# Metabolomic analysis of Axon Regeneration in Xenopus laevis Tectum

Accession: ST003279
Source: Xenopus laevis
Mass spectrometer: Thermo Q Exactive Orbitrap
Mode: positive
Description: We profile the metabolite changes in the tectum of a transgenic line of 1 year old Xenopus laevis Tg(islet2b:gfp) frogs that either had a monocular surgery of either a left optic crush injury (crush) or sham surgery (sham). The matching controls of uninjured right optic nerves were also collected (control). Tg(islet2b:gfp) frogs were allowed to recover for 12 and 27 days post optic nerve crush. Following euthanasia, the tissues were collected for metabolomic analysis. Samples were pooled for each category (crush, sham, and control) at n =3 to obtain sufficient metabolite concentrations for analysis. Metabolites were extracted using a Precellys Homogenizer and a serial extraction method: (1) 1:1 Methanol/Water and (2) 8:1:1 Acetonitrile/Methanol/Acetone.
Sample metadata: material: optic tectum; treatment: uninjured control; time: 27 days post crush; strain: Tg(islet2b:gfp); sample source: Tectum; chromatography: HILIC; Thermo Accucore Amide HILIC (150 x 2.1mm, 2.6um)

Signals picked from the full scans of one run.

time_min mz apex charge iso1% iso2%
0.67 356.315 2.3e5 - - -
0.67 669.416 2.3e5 - - -
0.67 169.169 2.2e5 - - -
0.67 479.094 2.2e5 - - -
0.67 314.201 2.1e5 - - -
0.67 455.194 2.1e5 - - -
0.67 205.191 2.1e5 - - -
0.67 91.054 2.0e5 - - -
0.67 578.415 2.0e5 - - -
0.67 174.148 2.0e5 - - -
0.67 276.268 2.0e5 - - -
0.67 340.356 1.9e5 - - -
0.67 604.440 1.9e5 - - -
0.67 730.420 1.9e5 - - -
0.67 277.077 1.9e5 - - -
0.67 334.286 1.9e5 - - -
0.67 310.273 1.8e5 - - -
0.67 504.336 1.8e5 - - -
0.67 417.207 1.8e5 - - -
0.67 468.388 1.8e5 - - -
0.67 389.176 1.7e5 - - -
0.67 340.392 1.7e5 - - -
0.67 403.192 1.7e5 - - -
0.67 210.133 1.7e5 - - -
0.67 369.427 1.6e5 - - -
0.67 582.367 1.6e5 - - -
0.67 376.356 1.6e5 - - -
0.67 436.262 1.5e5 - - -
0.67 212.200 1.5e5 - - -
0.67 252.143 1.5e5 - - -
0.67 573.296 1.5e5 - - -
0.67 128.143 1.5e5 - - -
0.67 134.096 1.5e5 - - -
0.67 638.400 1.5e5 - - -
0.67 254.159 1.4e5 - - -
0.67 181.169 1.3e5 - - -
0.67 200.237 1.3e5 - - -
0.69 208.117 9.1e5 - - -
0.69 173.078 4.6e5 - - -
0.69 239.148 3.3e5 - - -
0.69 148.096 2.9e5 - - -
0.69 421.316 2.6e5 - - -
0.80 79.990 3.5e5 - - -
0.85 630.476 2.0e5 - - -
0.85 182.190 1.9e5 - - -
0.85 658.507 1.6e5 1 58 -
0.85 616.461 1.4e5 - - -
0.88 305.156 1.6e6 1 14 -
0.88 87.100 1.6e6 - - -
0.88 344.227 1.6e6 1 11 -
0.88 394.351 1.5e6 1 23 -
0.88 399.249 1.5e6 1 17 -
0.88 410.346 1.5e6 1 23 -
0.88 453.166 1.5e6 1 23 -
0.88 454.372 1.5e6 1 21 -
0.88 443.333 1.4e6 1 23 12
0.88 468.388 1.4e6 1 20 -
0.88 299.120 1.4e6 1 20 -
0.88 346.309 1.3e6 1 21 -
0.88 179.063 1.3e6 - - -
0.88 526.430 1.3e6 1 32 -
0.88 388.253 1.3e6 1 20 -
0.88 532.382 1.3e6 1 32 -
0.88 300.201 1.3e6 - - -
0.88 424.362 1.2e6 1 22 -
0.88 81.045 1.2e6 - - -
0.88 365.156 1.2e6 - - -
0.88 576.408 1.2e6 1 37 -
0.88 680.478 1.2e6 1 38 -
0.88 144.982 1.2e6 - - -
0.88 219.094 1.2e6 1 12 -
0.88 261.130 1.1e6 1 10 -
0.88 498.398 1.1e6 1 24 -
0.88 415.301 1.1e6 1 14 -
0.88 349.182 1.1e6 1 12 -
0.88 398.240 1.1e6 1 22 -
0.88 488.356 1.0e6 1 26 -
0.88 432.279 1.0e6 1 17 -
0.88 610.369 1.0e6 1 43 27
0.88 512.414 1.0e6 1 23 -
0.88 487.359 1.0e6 - - -
0.88 566.343 1.0e6 1 28 31
0.88 597.338 1.0e6 1 33 -
0.88 123.079 1.0e6 - - -
0.88 440.357 1.0e6 1 17 -
0.88 429.317 9.4e5 1 22 -
0.88 273.166 9.4e5 1 14 -
0.88 268.211 9.3e5 - - -
0.88 217.104 9.3e5 - - -
0.88 296.294 9.1e5 - - -
0.88 318.278 9.1e5 1 20 -
0.88 366.320 9.0e5 1 23 -
0.88 476.305 9.0e5 1 22 -
0.88 380.336 8.9e5 1 27 -
0.88 620.435 8.8e5 1 34 5
0.88 173.107 8.6e5 - - -
0.88 459.327 8.5e5 1 27 -
0.88 326.377 8.5e5 1 22 -
0.88 342.335 8.5e5 - - -
0.88 553.312 8.5e5 1 36 -
0.88 139.123 8.5e5 - - -
0.88 587.273 8.4e5 1 28 34
0.88 522.317 8.3e5 1 27 27
0.88 708.509 8.3e5 1 37 -
0.88 228.268 8.3e5 1 19 -
0.88 87.092 8.3e5 - - -
0.88 393.208 8.1e5 1 26 -
0.88 312.289 8.0e5 1 18 -
0.88 631.299 8.0e5 1 22 28
0.88 321.130 7.9e5 - - -
0.88 401.286 7.9e5 - - -
0.88 570.456 7.8e5 1 38 -
0.88 654.396 7.7e5 1 40 38
0.88 409.182 7.6e5 - - -
0.88 396.331 7.3e5 1 23 -
0.88 473.343 7.3e5 1 26 -
0.88 452.320 7.3e5 - - -
0.88 453.208 7.3e5 - - -
0.88 493.312 7.2e5 1 35 -
0.88 121.016 7.2e5 - - -
0.88 118.086 7.1e5 - - -
0.88 437.192 7.0e5 1 18 -
0.88 698.422 7.0e5 1 48 28
0.88 399.307 7.0e5 1 21 -
0.88 664.461 6.9e5 1 40 -
0.88 314.304 6.9e5 - - -
0.88 537.338 6.8e5 1 25 -
0.88 125.107 6.7e5 - - -
0.88 277.113 6.6e5 - - -
0.88 503.333 6.6e5 1 23 -
0.88 385.291 6.5e5 - - -
0.88 484.383 6.5e5 1 25 -
0.88 180.058 6.4e5 - - -
0.88 641.364 6.3e5 1 37 -
0.88 348.325 6.3e5 - - -
0.88 118.123 6.2e5 - - -
0.88 111.092 6.2e5 - - -
0.88 509.286 6.2e5 - - -
0.88 242.283 6.1e5 - - -
0.88 132.003 6.0e5 - - -
0.88 81.988 6.0e5 - - -
0.88 520.331 5.9e5 - - -
0.88 659.581 5.9e5 1 38 -
0.88 708.487 5.8e5 1 35 -
0.88 277.104 5.8e5 - - -
0.88 371.275 5.7e5 - - -
0.88 132.102 5.7e5 - - -
0.88 414.214 5.7e5 - - -
0.88 556.440 5.7e5 1 35 -
0.88 543.247 5.6e5 - - -
0.88 220.090 5.5e5 - - -
0.88 270.278 5.5e5 - - -
0.88 479.358 5.5e5 - - -
0.88 352.304 5.3e5 1 8 -
0.88 459.307 5.3e5 - - -
0.88 445.312 5.2e5 - - -
0.88 675.325 5.2e5 1 29 23
0.88 531.385 5.2e5 - - -
0.88 330.314 5.1e5 - - -
0.88 245.110 5.1e5 - - -
0.88 116.107 5.0e5 - - -
0.88 547.359 5.0e5 - - -
0.88 337.145 5.0e5 - - -
0.88 483.247 5.0e5 - - -
0.88 473.263 5.0e5 - - -
0.88 581.364 5.0e5 1 43 -
0.88 449.286 5.0e5 - - -
0.88 449.347 4.9e5 1 27 -
0.88 685.390 4.9e5 - - -
0.88 75.100 4.9e5 - - -
0.88 100.112 4.8e5 - - -
0.88 719.351 4.8e5 - - -
0.88 146.980 4.7e5 - - -
0.88 571.299 4.7e5 1 40 -
0.88 444.330 4.6e5 1 37 -
0.88 466.409 4.5e5 - - -
0.88 478.291 4.5e5 1 28 33
0.88 540.372 4.4e5 - - -
0.88 527.273 4.4e5 1 38 51
0.88 164.040 4.4e5 - - -
0.88 212.149 4.4e5 - - -
0.88 437.234 4.3e5 - - -
0.88 497.234 4.3e5 - - -
0.88 203.175 4.3e5 - - -
0.88 69.045 4.2e5 - - -
0.88 742.448 4.2e5 1 30 -
0.88 457.276 4.2e5 - - -
0.88 461.347 4.1e5 - - -
0.88 119.118 4.0e5 - - -
0.88 496.419 4.0e5 - - -
0.88 121.974 4.0e5 - - -
0.88 324.150 3.9e5 - - -
0.88 526.357 3.9e5 - - -
0.88 946.774 3.9e5 1 66 -
0.88 366.291 3.8e5 - - -
0.88 444.307 3.7e5 - - -
0.88 517.369 3.7e5 - - -
0.88 313.320 3.7e5 - - -
0.88 475.302 3.7e5 - - -
0.88 603.321 3.7e5 1 32 -
